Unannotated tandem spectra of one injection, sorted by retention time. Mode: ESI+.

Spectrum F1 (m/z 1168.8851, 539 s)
104.0081 Th, 264
106.9514 Th, 367
107.9665 Th, 335
132.9965 Th, 297
158.9645 Th, 773
218.9203 Th, 322
226.9488 Th, 999
242.9252 Th, 277
264.9282 Th, 238
265.9547 Th, 316
286.9120 Th, 258
362.9045 Th, 238
362.9337 Th, 709
379.9377 Th, 251
413.3127 Th, 309
417.9016 Th, 232
420.8729 Th, 258
422.8719 Th, 271
447.9143 Th, 297
470.0608 Th, 271
513.3763 Th, 258
541.1246 Th, 348
551.0155 Th, 232
556.8755 Th, 284
558.8781 Th, 264
567.1424 Th, 238
583.8914 Th, 264
624.8435 Th, 496
627.5529 Th, 238
634.8633 Th, 284
714.7958 Th, 303
727.4786 Th, 238
773.5629 Th, 277
787.5026 Th, 284
809.6677 Th, 277
1167.2501 Th, 393

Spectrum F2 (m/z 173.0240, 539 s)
125.1134 Th, 226
126.1596 Th, 406
127.0711 Th, 73
127.1519 Th, 67
128.0580 Th, 80
130.0567 Th, 186
142.0678 Th, 366
144.0723 Th, 999
144.1679 Th, 47
145.0780 Th, 233
146.0788 Th, 413
146.0956 Th, 306
155.1543 Th, 113
156.0776 Th, 240
158.0784 Th, 120
158.1010 Th, 699
159.0944 Th, 466
160.0988 Th, 326
160.2076 Th, 153
170.0946 Th, 340

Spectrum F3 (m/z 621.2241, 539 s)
164.9172 Th, 423
177.0931 Th, 365
224.9778 Th, 403
226.9524 Th, 384
233.2105 Th, 375
246.0725 Th, 336
258.1178 Th, 394
271.0665 Th, 317
289.1244 Th, 375
298.2823 Th, 423
301.1664 Th, 288
309.3168 Th, 356
310.3257 Th, 394
311.2941 Th, 288
331.2331 Th, 279
335.0765 Th, 356
340.3600 Th, 327
459.9879 Th, 356
483.2921 Th, 346
491.9191 Th, 269
510.5078 Th, 269
523.2313 Th, 346
551.4127 Th, 327
558.5347 Th, 240
565.2764 Th, 307
572.0063 Th, 403
578.4265 Th, 279
600.9426 Th, 356
602.5587 Th, 307
618.3779 Th, 403
618.4279 Th, 250
619.4047 Th, 999
619.4387 Th, 605
619.4791 Th, 644
619.6295 Th, 317

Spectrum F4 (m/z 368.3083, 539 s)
126.9993 Th, 919
198.1723 Th, 839
211.1398 Th, 819
238.2527 Th, 879
243.8981 Th, 320
250.9576 Th, 699
272.1358 Th, 859
303.6965 Th, 999
310.1364 Th, 779
324.3222 Th, 939
326.2137 Th, 659
332.2517 Th, 599
366.2982 Th, 639

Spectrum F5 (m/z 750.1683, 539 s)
158.9605 Th, 138
165.0657 Th, 170
186.8733 Th, 147
226.9509 Th, 229
251.0869 Th, 183
255.1240 Th, 138
256.0180 Th, 131
273.9413 Th, 134
301.0144 Th, 183
311.9265 Th, 183
331.1461 Th, 144
358.1505 Th, 147
371.1824 Th, 187
393.1949 Th, 134
421.1914 Th, 147
430.9028 Th, 151
441.2849 Th, 131
489.1813 Th, 134
537.3980 Th, 131
615.4119 Th, 170
631.4328 Th, 151
635.4388 Th, 134
654.3176 Th, 144
677.6965 Th, 151
679.4749 Th, 141
693.3262 Th, 164
695.3510 Th, 216
709.3762 Th, 999
710.3825 Th, 403
711.3745 Th, 393
712.3841 Th, 390
712.5150 Th, 131
714.3702 Th, 151
733.4764 Th, 131
747.5618 Th, 167
748.5542 Th, 216

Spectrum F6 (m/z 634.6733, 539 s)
158.9640 Th, 342
158.9810 Th, 244
197.9734 Th, 220
226.9538 Th, 999
227.9602 Th, 183
228.9507 Th, 216
275.8651 Th, 183
283.2667 Th, 408
284.2717 Th, 324
307.2236 Th, 216
309.1488 Th, 216
309.2818 Th, 183
311.2884 Th, 164
321.2326 Th, 169
329.2294 Th, 160
342.2000 Th, 145
345.1850 Th, 150
355.8678 Th, 188
360.3233 Th, 183
361.2570 Th, 253
430.9235 Th, 160
475.3183 Th, 188
486.4694 Th, 211
490.4150 Th, 174
531.3801 Th, 211
533.3823 Th, 136
553.2883 Th, 169
573.3637 Th, 244
587.4122 Th, 131
599.9087 Th, 145
617.4428 Th, 127
631.4328 Th, 197
632.3884 Th, 131
632.4409 Th, 220
632.4998 Th, 164
632.5936 Th, 192

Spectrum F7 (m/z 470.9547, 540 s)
116.0537 Th, 967
119.0880 Th, 125
124.0870 Th, 174
128.1481 Th, 154
129.9792 Th, 138
132.9828 Th, 190
138.8740 Th, 125
172.1150 Th, 999
173.0823 Th, 121
173.1216 Th, 138
174.1155 Th, 154
174.1523 Th, 186
184.8897 Th, 117
188.1952 Th, 93
192.0839 Th, 222
197.1594 Th, 117
204.0855 Th, 166
208.0711 Th, 97
221.9995 Th, 194
222.9703 Th, 186
267.1129 Th, 121
268.0179 Th, 117
274.7655 Th, 109
286.0328 Th, 275
299.9966 Th, 198
303.1176 Th, 190
383.1762 Th, 206
389.1601 Th, 97
392.0355 Th, 101
460.9788 Th, 162
467.4238 Th, 125
468.4614 Th, 121
469.1724 Th, 146
469.2198 Th, 109
469.3313 Th, 117
469.3421 Th, 182

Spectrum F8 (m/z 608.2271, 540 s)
107.9666 Th, 383
129.9863 Th, 831
142.9422 Th, 429
227.1893 Th, 355
239.1257 Th, 429
242.9294 Th, 411
254.0697 Th, 411
265.9561 Th, 374
266.9340 Th, 374
270.9846 Th, 429
283.2632 Th, 448
284.2885 Th, 448
301.0166 Th, 411
310.3192 Th, 532
311.3012 Th, 420
312.1234 Th, 383
315.0664 Th, 495
317.0547 Th, 644
318.0302 Th, 364
333.0619 Th, 402
335.0665 Th, 476
355.1024 Th, 392
362.1656 Th, 467
479.8287 Th, 495
541.5539 Th, 364
545.7025 Th, 402
551.2445 Th, 374
565.2731 Th, 392
573.4114 Th, 411
574.3030 Th, 439
588.6961 Th, 383
605.3168 Th, 374
605.3728 Th, 514
605.4219 Th, 682
606.3995 Th, 999
606.4351 Th, 672

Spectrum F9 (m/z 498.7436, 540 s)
114.1385 Th, 276
128.1436 Th, 188
144.0054 Th, 177
153.9074 Th, 155
158.9631 Th, 999
159.1990 Th, 127
160.9617 Th, 177
211.0098 Th, 265
226.9441 Th, 304
270.9191 Th, 171
312.6758 Th, 221
353.1324 Th, 188
381.2190 Th, 188
384.7244 Th, 144
385.1735 Th, 66
419.2128 Th, 287
442.2094 Th, 177
454.3028 Th, 193
494.6864 Th, 83
495.3417 Th, 210
496.1732 Th, 72
496.5606 Th, 121
496.8365 Th, 287

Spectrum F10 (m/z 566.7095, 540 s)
135.0032 Th, 164
158.9659 Th, 360
226.9541 Th, 999
227.9520 Th, 114
243.2241 Th, 173
252.1161 Th, 150
253.1885 Th, 141
258.9979 Th, 233
282.2920 Th, 246
284.2818 Th, 128
295.0566 Th, 114
301.2044 Th, 187
312.2993 Th, 123
312.3274 Th, 228
332.2517 Th, 100
371.1480 Th, 123
372.2108 Th, 146
394.3600 Th, 128
423.2199 Th, 123
447.3387 Th, 155
466.8689 Th, 237
483.3796 Th, 137
496.2369 Th, 91
497.2882 Th, 146
508.2439 Th, 178
525.9802 Th, 173
533.3594 Th, 214
534.5367 Th, 105
563.3762 Th, 287
563.5648 Th, 146
564.0291 Th, 182
564.3699 Th, 488
564.4582 Th, 196
564.4984 Th, 146
564.5717 Th, 91
564.6274 Th, 132

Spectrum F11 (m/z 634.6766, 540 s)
129.9841 Th, 408
130.1588 Th, 350
135.1120 Th, 328
149.1011 Th, 379
156.9519 Th, 255
158.9653 Th, 671
192.0233 Th, 372
197.1873 Th, 314
206.8327 Th, 416
207.1019 Th, 292
226.8295 Th, 321
226.8685 Th, 284
226.9507 Th, 999
227.1714 Th, 284
227.9550 Th, 241
283.2621 Th, 357
291.8959 Th, 365
294.9335 Th, 284
295.0873 Th, 314
308.0580 Th, 270
311.2924 Th, 423
368.7478 Th, 241
448.3116 Th, 394
465.2576 Th, 314
563.3802 Th, 270
586.4335 Th, 292
589.3530 Th, 292
589.4207 Th, 255
591.8536 Th, 306
598.3735 Th, 306
610.4550 Th, 350
612.4039 Th, 335
631.4403 Th, 489
632.3685 Th, 277
632.4235 Th, 379
632.8991 Th, 248

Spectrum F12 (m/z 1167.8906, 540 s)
158.9655 Th, 201
197.9762 Th, 154
198.1023 Th, 273
216.9195 Th, 158
226.9497 Th, 999
265.9582 Th, 166
270.9715 Th, 162
297.0771 Th, 205
314.1168 Th, 171
329.2475 Th, 149
377.3314 Th, 226
385.1813 Th, 154
386.8941 Th, 158
407.1732 Th, 158
420.8800 Th, 230
430.9265 Th, 192
437.2097 Th, 184
447.9156 Th, 158
459.0152 Th, 158
468.0996 Th, 158
488.8722 Th, 192
507.1407 Th, 179
549.8762 Th, 154
556.8803 Th, 243
583.8787 Th, 188
622.8849 Th, 158
624.9481 Th, 171
671.1840 Th, 158
680.4610 Th, 209
702.8578 Th, 158
756.3940 Th, 154
787.5530 Th, 158
863.0637 Th, 154
923.7757 Th, 162
1104.7626 Th, 205
1145.7197 Th, 171

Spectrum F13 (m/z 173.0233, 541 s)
116.0624 Th, 242
128.0760 Th, 274
129.0712 Th, 156
130.1520 Th, 231
134.0959 Th, 166
134.9200 Th, 311
143.0734 Th, 215
145.0764 Th, 999
156.0783 Th, 199
157.0804 Th, 306
158.0985 Th, 274
159.0943 Th, 242
160.0942 Th, 290

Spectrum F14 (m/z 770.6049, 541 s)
129.9861 Th, 135
143.0874 Th, 118
158.9677 Th, 253
161.0172 Th, 112
162.0594 Th, 118
184.1192 Th, 152
185.9195 Th, 152
187.1223 Th, 132
189.9796 Th, 109
192.8902 Th, 129
196.9861 Th, 123
207.1191 Th, 135
211.0849 Th, 118
216.9165 Th, 281
226.9511 Th, 999
227.9509 Th, 118
230.9275 Th, 141
235.0929 Th, 129
243.9355 Th, 118
251.1279 Th, 121
267.1194 Th, 152
278.1375 Th, 146
279.0932 Th, 204
298.1243 Th, 129
335.2258 Th, 135
337.2222 Th, 138
357.2697 Th, 121
362.9277 Th, 250
368.2167 Th, 118
404.9274 Th, 118
430.9133 Th, 293
459.3364 Th, 187
645.3875 Th, 126
711.4158 Th, 149
767.8774 Th, 146
768.6387 Th, 132

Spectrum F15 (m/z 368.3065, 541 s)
142.1580 Th, 637
142.9350 Th, 500
192.7980 Th, 861
202.1255 Th, 586
208.8959 Th, 586
226.2364 Th, 431
238.1357 Th, 689
247.7676 Th, 258
255.2416 Th, 172
257.1243 Th, 689
275.3365 Th, 965
282.2887 Th, 913
284.2919 Th, 500
285.0105 Th, 637
321.1292 Th, 706
324.3278 Th, 654
328.1938 Th, 706
341.1038 Th, 999

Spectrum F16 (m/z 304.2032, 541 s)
98.8647 Th, 91
126.9677 Th, 167
159.0681 Th, 208
182.1635 Th, 183
190.1657 Th, 203
210.1054 Th, 91
212.2385 Th, 999
212.8056 Th, 71
213.2355 Th, 238
230.2047 Th, 152
247.1159 Th, 172
263.1844 Th, 289
272.1582 Th, 157
290.1807 Th, 147
300.1718 Th, 223
304.2059 Th, 177

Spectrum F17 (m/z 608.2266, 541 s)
158.9602 Th, 443
197.9786 Th, 452
221.0802 Th, 490
226.9483 Th, 386
245.0459 Th, 358
252.8758 Th, 424
255.0726 Th, 556
255.2252 Th, 386
265.9620 Th, 386
270.9742 Th, 556
283.2633 Th, 433
301.0198 Th, 396
311.2935 Th, 669
317.0755 Th, 490
318.0509 Th, 415
319.0597 Th, 481
323.2971 Th, 452
335.0599 Th, 744
347.1729 Th, 424
350.2278 Th, 443
362.9872 Th, 377
385.1844 Th, 386
419.9702 Th, 405
468.1589 Th, 358
469.3180 Th, 377
517.7679 Th, 415
537.4016 Th, 490
540.3400 Th, 396
563.2614 Th, 433
566.2623 Th, 584
567.3067 Th, 452
576.3928 Th, 575
576.8857 Th, 452
586.8275 Th, 593
605.4197 Th, 857
606.4163 Th, 999

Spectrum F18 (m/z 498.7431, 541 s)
116.0493 Th, 143
141.8731 Th, 476
143.1109 Th, 152
144.0768 Th, 419
158.9612 Th, 999
162.9395 Th, 266
182.8975 Th, 390
184.8893 Th, 352
225.1267 Th, 314
226.9500 Th, 704
227.9575 Th, 342
230.2711 Th, 295
304.9805 Th, 352
317.1819 Th, 495
354.0934 Th, 266
368.2121 Th, 257
371.1697 Th, 447
477.3502 Th, 247
495.2698 Th, 276
495.5720 Th, 314
496.3304 Th, 514
496.8183 Th, 514

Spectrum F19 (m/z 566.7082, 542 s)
102.0021 Th, 229
127.0327 Th, 185
158.9647 Th, 999
159.1183 Th, 234
159.9705 Th, 214
175.0750 Th, 190
190.0505 Th, 200
226.8800 Th, 205
226.9537 Th, 653
227.9539 Th, 175
228.9746 Th, 219
231.0843 Th, 195
239.1529 Th, 180
255.2252 Th, 229
281.2291 Th, 156
298.3505 Th, 244
301.2141 Th, 161
347.8370 Th, 190
359.1486 Th, 141
374.2864 Th, 161
383.2260 Th, 127
421.3867 Th, 190
448.3022 Th, 146
516.7268 Th, 253
532.3613 Th, 219
533.8502 Th, 156
554.4067 Th, 205
563.3676 Th, 409
563.4597 Th, 214
564.2679 Th, 136
564.3756 Th, 366
564.6320 Th, 156
564.7928 Th, 195
564.8448 Th, 185

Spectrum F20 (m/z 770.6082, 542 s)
108.0801 Th, 116
140.9595 Th, 160
143.1371 Th, 122
158.9656 Th, 237
169.0860 Th, 125
195.0102 Th, 122
207.1043 Th, 125
216.9220 Th, 125
226.9508 Th, 999
227.0052 Th, 116
227.9425 Th, 107
242.0734 Th, 101
242.9258 Th, 119
279.0904 Th, 98
286.9216 Th, 101
288.8769 Th, 98
294.9386 Th, 184
301.0449 Th, 127
311.9259 Th, 127
320.8647 Th, 142
342.9766 Th, 104
357.1561 Th, 148
362.9244 Th, 273
363.9206 Th, 157
391.1721 Th, 101
425.2605 Th, 110
429.1314 Th, 107
430.9047 Th, 160
439.1294 Th, 104
448.9177 Th, 136
467.3712 Th, 113
539.2302 Th, 122
551.4163 Th, 116
651.5186 Th, 101
707.4755 Th, 101
768.6205 Th, 136

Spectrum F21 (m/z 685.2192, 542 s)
99.8646 Th, 824
158.9639 Th, 683
193.0446 Th, 683
200.1408 Th, 666
221.0837 Th, 806
221.9457 Th, 596
226.9520 Th, 596
239.0944 Th, 719
263.0811 Th, 596
265.9588 Th, 683
278.1369 Th, 771
283.2486 Th, 859
311.1145 Th, 841
327.8435 Th, 841
332.8753 Th, 946
336.0274 Th, 648
358.9073 Th, 613
359.0430 Th, 806
367.4220 Th, 859
385.2977 Th, 648
429.2592 Th, 859
465.2438 Th, 631
481.3941 Th, 666
489.8148 Th, 999
527.2900 Th, 841
530.2648 Th, 719
530.3748 Th, 683
554.8989 Th, 683
573.3959 Th, 754
577.3776 Th, 964
601.1318 Th, 648
619.5148 Th, 613
661.3090 Th, 648
661.7902 Th, 859
682.4370 Th, 928
683.4105 Th, 859

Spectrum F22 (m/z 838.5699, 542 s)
123.9383 Th, 149
137.9371 Th, 120
156.9117 Th, 152
158.9627 Th, 696
158.9878 Th, 149
159.0380 Th, 139
161.0901 Th, 187
166.0870 Th, 126
171.0742 Th, 139
226.9521 Th, 999
227.9733 Th, 126
242.9164 Th, 171
243.9408 Th, 142
253.1468 Th, 155
264.1540 Th, 120
283.1213 Th, 120
294.9363 Th, 202
338.0260 Th, 152
344.8849 Th, 164
357.1486 Th, 117
361.4304 Th, 120
362.8696 Th, 130
362.9237 Th, 319
364.9198 Th, 126
371.1664 Th, 133
420.8925 Th, 149
430.9128 Th, 341
431.9148 Th, 139
455.1889 Th, 120
488.8550 Th, 133
524.8295 Th, 136
575.8434 Th, 139
598.8648 Th, 126
642.7899 Th, 152
739.6326 Th, 155
809.9153 Th, 139

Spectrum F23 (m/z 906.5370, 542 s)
158.9619 Th, 262
160.9765 Th, 199
207.0241 Th, 143
216.9204 Th, 146
219.8101 Th, 126
226.7751 Th, 189
226.9488 Th, 999
227.9545 Th, 166
242.9133 Th, 113
265.9638 Th, 159
267.0375 Th, 129
311.2900 Th, 153
341.3347 Th, 136
361.9982 Th, 136
362.9255 Th, 282
363.9339 Th, 153
372.9131 Th, 173
393.2059 Th, 143
422.8833 Th, 113
430.9174 Th, 275
431.1664 Th, 129
486.3983 Th, 133
493.3140 Th, 126
499.9092 Th, 166
501.9449 Th, 129
530.4527 Th, 129
542.9292 Th, 113
554.7958 Th, 136
566.8748 Th, 116
586.7263 Th, 153
593.5047 Th, 129
706.2955 Th, 133
718.4067 Th, 173
742.4120 Th, 123
872.6247 Th, 166
881.7732 Th, 123

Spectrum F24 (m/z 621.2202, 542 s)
129.9815 Th, 401
158.9577 Th, 452
177.0636 Th, 486
216.9227 Th, 350
219.0966 Th, 333
226.9732 Th, 393
265.9556 Th, 350
273.0652 Th, 435
274.1483 Th, 376
281.0493 Th, 290
297.2206 Th, 316
301.0211 Th, 333
308.1447 Th, 342
311.3041 Th, 342
316.0586 Th, 316
317.0509 Th, 342
318.0544 Th, 333
331.1636 Th, 342
335.0640 Th, 999
336.0712 Th, 547
340.3426 Th, 290
362.2974 Th, 401
373.2167 Th, 401
392.1844 Th, 316
395.4231 Th, 342
422.1797 Th, 410
426.4557 Th, 410
433.3637 Th, 486
522.2162 Th, 333
523.2030 Th, 324
551.3976 Th, 342
617.4694 Th, 342
619.3760 Th, 504
619.4230 Th, 495
619.5067 Th, 324
619.6096 Th, 299

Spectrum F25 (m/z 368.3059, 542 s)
130.9978 Th, 509
149.1300 Th, 716
153.1278 Th, 660
156.1323 Th, 226
170.1617 Th, 999
181.1655 Th, 94
229.0948 Th, 848
282.2714 Th, 697
282.3182 Th, 660
305.3247 Th, 697
316.8629 Th, 792
323.1576 Th, 905
324.3429 Th, 660
325.3222 Th, 471
337.9675 Th, 943

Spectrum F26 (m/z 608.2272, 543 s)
129.9882 Th, 524
130.9886 Th, 512
145.0338 Th, 500
180.0874 Th, 439
200.8678 Th, 658
200.9524 Th, 487
208.9039 Th, 500
226.9469 Th, 975
230.0022 Th, 463
232.8878 Th, 487
237.1011 Th, 463
243.9441 Th, 524
245.1143 Th, 548
251.1209 Th, 439
255.2331 Th, 524
265.9651 Th, 451
283.2555 Th, 451
297.1140 Th, 451
301.0205 Th, 560
311.2933 Th, 573
316.0539 Th, 451
317.0519 Th, 585
321.1176 Th, 536
333.0349 Th, 585
333.0639 Th, 670
335.0719 Th, 426
352.8845 Th, 536
537.3965 Th, 487
557.1699 Th, 512
564.2911 Th, 512
565.2648 Th, 536
592.5736 Th, 475
605.3156 Th, 475
605.4158 Th, 560
606.3871 Th, 999
606.4448 Th, 975

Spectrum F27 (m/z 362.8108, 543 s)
98.9854 Th, 325
158.9655 Th, 999
159.0153 Th, 187
210.1514 Th, 503
225.9634 Th, 341
226.9428 Th, 187
235.0584 Th, 203
246.1156 Th, 260
268.2746 Th, 260
268.2974 Th, 260
272.2664 Th, 382
276.1421 Th, 292
293.3080 Th, 260
315.1821 Th, 300
328.1712 Th, 114
335.1557 Th, 341
350.1978 Th, 130
360.1032 Th, 252
360.3375 Th, 276

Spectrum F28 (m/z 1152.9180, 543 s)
123.9382 Th, 207
200.9524 Th, 154
218.9108 Th, 158
225.0434 Th, 175
226.9491 Th, 467
227.9573 Th, 162
265.9781 Th, 211
288.0079 Th, 150
329.1310 Th, 175
329.2357 Th, 187
334.9663 Th, 162
345.2358 Th, 191
355.0582 Th, 162
357.0673 Th, 150
359.0276 Th, 179
373.1626 Th, 158
430.9148 Th, 244
447.8961 Th, 187
448.0027 Th, 154
456.8461 Th, 223
474.9273 Th, 179
488.8414 Th, 162
546.8406 Th, 154
566.8740 Th, 171
566.9005 Th, 162
810.6398 Th, 162
838.8458 Th, 175
840.8011 Th, 158
868.7187 Th, 171
906.8173 Th, 154
1004.5585 Th, 150
1016.7763 Th, 158
1100.3910 Th, 150
1137.6132 Th, 154
1145.4403 Th, 195
1151.2689 Th, 999

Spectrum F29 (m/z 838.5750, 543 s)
110.1256 Th, 114
116.0964 Th, 94
158.9646 Th, 474
159.9654 Th, 89
183.0939 Th, 119
199.7809 Th, 94
217.9225 Th, 86
218.9108 Th, 99
223.0885 Th, 119
226.9499 Th, 999
227.9548 Th, 86
294.9402 Th, 284
304.9664 Th, 129
341.1689 Th, 94
362.8542 Th, 86
362.9235 Th, 538
382.1317 Th, 109
430.9092 Th, 261
439.3251 Th, 112
466.2098 Th, 86
469.3910 Th, 89
489.2419 Th, 99
504.2525 Th, 101
537.8995 Th, 109
549.3147 Th, 112
556.8646 Th, 96
558.7260 Th, 112
594.3385 Th, 89
628.8032 Th, 107
634.1497 Th, 101
729.4319 Th, 89
745.7924 Th, 89
797.5128 Th, 101
834.6316 Th, 101
835.5576 Th, 162
836.6798 Th, 89

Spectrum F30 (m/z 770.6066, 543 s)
116.0685 Th, 100
135.0029 Th, 90
158.9673 Th, 433
169.9358 Th, 109
177.8960 Th, 112
184.8892 Th, 100
188.1427 Th, 112
195.0008 Th, 107
208.1337 Th, 107
224.9742 Th, 83
226.9506 Th, 999
227.9588 Th, 100
234.0464 Th, 85
251.0893 Th, 87
254.8500 Th, 131
255.1423 Th, 95
264.7687 Th, 112
265.9619 Th, 95
279.0802 Th, 100
292.8718 Th, 78
323.0464 Th, 87
333.9217 Th, 78
339.3223 Th, 87
362.9221 Th, 258
363.9127 Th, 87
366.9602 Th, 80
386.1808 Th, 90
406.3532 Th, 100
430.9023 Th, 202
432.9160 Th, 85
566.1270 Th, 105
567.2167 Th, 102
733.3558 Th, 112
734.3263 Th, 85
766.8993 Th, 85
768.4904 Th, 107

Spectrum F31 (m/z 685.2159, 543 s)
147.0759 Th, 624
171.0663 Th, 449
182.2090 Th, 449
184.1025 Th, 574
186.0873 Th, 612
209.0219 Th, 549
217.9402 Th, 462
221.0924 Th, 449
226.9508 Th, 999
262.1714 Th, 637
265.9521 Th, 512
269.0108 Th, 437
283.0374 Th, 549
296.1340 Th, 574
298.2815 Th, 524
309.1234 Th, 549
355.0751 Th, 574
360.0692 Th, 424
380.2354 Th, 512
402.9702 Th, 762
419.2564 Th, 462
420.9126 Th, 449
420.9861 Th, 512
424.0011 Th, 487
428.7725 Th, 587
455.7704 Th, 462
467.3665 Th, 500
503.3188 Th, 449
577.3723 Th, 787
621.4206 Th, 736
644.1071 Th, 462
650.0153 Th, 487
650.4162 Th, 524
682.5165 Th, 487
683.4484 Th, 874
683.5521 Th, 637

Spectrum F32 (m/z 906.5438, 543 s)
126.1638 Th, 81
133.0214 Th, 79
134.0172 Th, 69
135.0075 Th, 79
142.1125 Th, 74
151.0781 Th, 64
158.9635 Th, 170
200.9427 Th, 64
226.9505 Th, 999
227.1467 Th, 81
227.9573 Th, 119
241.1823 Th, 73
254.1039 Th, 64
259.0964 Th, 73
263.1294 Th, 69
294.9340 Th, 134
299.9096 Th, 66
306.8880 Th, 66
319.2230 Th, 64
336.9289 Th, 81
352.9032 Th, 82
354.8876 Th, 63
362.9289 Th, 265
390.9711 Th, 63
392.9689 Th, 77
409.4765 Th, 66
430.9136 Th, 186
431.9081 Th, 81
432.9160 Th, 77
465.2177 Th, 71
478.9122 Th, 86
486.9203 Th, 81
700.3411 Th, 73
706.4113 Th, 87
797.9569 Th, 66
891.4203 Th, 68

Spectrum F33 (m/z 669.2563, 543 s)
98.9201 Th, 194
117.0957 Th, 185
128.9578 Th, 213
137.0735 Th, 260
143.8999 Th, 218
155.0151 Th, 232
158.9584 Th, 213
169.1972 Th, 208
175.0433 Th, 275
175.9555 Th, 213
221.0391 Th, 189
226.9523 Th, 312
243.9348 Th, 232
245.9938 Th, 180
251.1713 Th, 208
265.9554 Th, 294
282.2778 Th, 199
283.2629 Th, 999
284.2671 Th, 402
294.9429 Th, 360
307.9488 Th, 189
311.2978 Th, 346
311.3600 Th, 180
312.2970 Th, 204
313.2962 Th, 213
350.1456 Th, 246
370.8747 Th, 208
377.2375 Th, 199
430.9182 Th, 237
463.2065 Th, 180
587.5939 Th, 170
598.4066 Th, 185
631.4561 Th, 218
665.9382 Th, 180
667.4645 Th, 185
667.5512 Th, 246

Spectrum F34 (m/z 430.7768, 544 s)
129.9886 Th, 65
158.9648 Th, 874
161.9808 Th, 81
182.8951 Th, 179
199.9554 Th, 168
201.1532 Th, 277
204.0229 Th, 81
226.9509 Th, 440
252.8781 Th, 288
287.0468 Th, 201
311.1325 Th, 168
311.2920 Th, 999
312.3000 Th, 461
313.0030 Th, 65
363.2457 Th, 163
364.7037 Th, 27
371.1516 Th, 60
375.3158 Th, 201
406.2620 Th, 141

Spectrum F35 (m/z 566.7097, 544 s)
128.8949 Th, 142
139.0405 Th, 187
147.1125 Th, 136
152.9114 Th, 113
158.9353 Th, 122
158.9639 Th, 999
159.0608 Th, 145
209.0512 Th, 133
217.2684 Th, 136
218.9202 Th, 107
224.9300 Th, 104
226.0417 Th, 122
226.9520 Th, 833
227.0208 Th, 125
227.9579 Th, 127
228.9657 Th, 107
244.1717 Th, 148
260.2934 Th, 127
294.9334 Th, 151
298.9185 Th, 104
311.2905 Th, 116
313.2002 Th, 125
326.1273 Th, 116
363.2229 Th, 113
365.2323 Th, 110
369.8836 Th, 136
406.1857 Th, 113
457.0131 Th, 107
472.4889 Th, 142
530.7699 Th, 107
534.8586 Th, 116
544.3362 Th, 122
563.3853 Th, 365
564.2972 Th, 139
564.3687 Th, 169
564.5005 Th, 113

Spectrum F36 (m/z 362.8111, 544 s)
103.0603 Th, 366
111.1118 Th, 425
121.0485 Th, 435
158.9637 Th, 999
226.9440 Th, 326
284.1810 Th, 524
295.0906 Th, 247
321.3186 Th, 366
331.1750 Th, 297
343.1283 Th, 396
346.7805 Th, 49
360.2023 Th, 445
360.3610 Th, 336

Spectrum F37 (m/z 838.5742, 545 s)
107.9810 Th, 64
116.0538 Th, 52
146.0956 Th, 47
150.1089 Th, 48
158.9636 Th, 180
176.9739 Th, 49
218.9202 Th, 49
226.9503 Th, 999
227.0123 Th, 47
227.0933 Th, 56
227.9494 Th, 109
265.9722 Th, 65
268.9472 Th, 53
277.7856 Th, 47
280.1158 Th, 58
294.9420 Th, 90
303.8525 Th, 46
311.2625 Th, 52
325.0499 Th, 44
362.9244 Th, 191
374.9072 Th, 44
413.3206 Th, 48
430.9104 Th, 224
498.9138 Th, 44
515.9227 Th, 62
525.0310 Th, 46
561.3461 Th, 49
619.3976 Th, 47
621.2169 Th, 44
624.8384 Th, 44
631.0076 Th, 48
636.3283 Th, 63
641.2126 Th, 44
759.7308 Th, 48
818.5604 Th, 47
838.5721 Th, 75

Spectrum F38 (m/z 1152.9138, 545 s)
104.1197 Th, 181
158.9630 Th, 177
172.1148 Th, 220
219.0999 Th, 172
222.0762 Th, 215
226.9505 Th, 534
270.9845 Th, 323
283.0548 Th, 168
284.8189 Th, 168
287.0164 Th, 155
294.9402 Th, 245
299.0665 Th, 211
314.0990 Th, 181
318.8114 Th, 159
329.2329 Th, 190
333.9516 Th, 151
338.9823 Th, 215
359.1228 Th, 172
362.9192 Th, 177
401.9272 Th, 155
402.9352 Th, 168
420.8646 Th, 190
430.7581 Th, 207
430.9151 Th, 185
446.8966 Th, 164
465.7169 Th, 159
469.9183 Th, 185
470.9241 Th, 164
556.8463 Th, 172
583.8671 Th, 198
682.1023 Th, 190
691.8885 Th, 198
838.8369 Th, 168
1032.7601 Th, 211
1081.2195 Th, 168
1151.2727 Th, 999

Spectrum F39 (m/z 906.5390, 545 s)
158.9672 Th, 387
159.9658 Th, 108
167.1097 Th, 110
173.8949 Th, 105
198.9772 Th, 110
208.1342 Th, 103
226.9517 Th, 999
227.9549 Th, 162
265.9528 Th, 108
270.9747 Th, 113
283.2558 Th, 113
287.8904 Th, 157
294.9418 Th, 301
298.9323 Th, 100
298.9908 Th, 95
320.8902 Th, 93
343.2205 Th, 100
362.9264 Th, 475
363.9283 Th, 137
371.1649 Th, 95
381.3005 Th, 86
388.8734 Th, 95
409.3487 Th, 108
419.2371 Th, 86
429.1115 Th, 105
430.9099 Th, 495
431.9250 Th, 171
449.3529 Th, 103
496.9064 Th, 110
521.1573 Th, 98
606.4830 Th, 91
643.1140 Th, 91
714.9393 Th, 120
727.8972 Th, 98
740.8476 Th, 88
861.5906 Th, 95

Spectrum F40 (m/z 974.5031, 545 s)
129.9886 Th, 127
158.9630 Th, 568
195.0634 Th, 140
216.9252 Th, 220
226.9514 Th, 999
227.9609 Th, 307
242.1141 Th, 155
265.9620 Th, 199
288.1573 Th, 130
292.9543 Th, 121
294.9354 Th, 223
301.2008 Th, 136
309.2397 Th, 118
310.1433 Th, 136
315.0097 Th, 115
320.8723 Th, 127
326.1848 Th, 186
327.1165 Th, 115
353.2220 Th, 118
362.9237 Th, 379
382.1715 Th, 124
400.9242 Th, 136
430.9106 Th, 261
431.9100 Th, 208
474.9147 Th, 183
498.9106 Th, 230
566.8975 Th, 146
568.1285 Th, 130
608.4402 Th, 161
623.8736 Th, 118
635.3647 Th, 115
702.8870 Th, 130
734.9053 Th, 121
738.0596 Th, 136
787.7314 Th, 136
803.0212 Th, 124

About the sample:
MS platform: maXis
Sample: run type: standard; method: Bruker maXis qTOF, positive ESI, C18 reversed phase LC-MS/MS; material: natural product library compound MLS001158477
Dataset: NIH Natural Products Library
MassIVE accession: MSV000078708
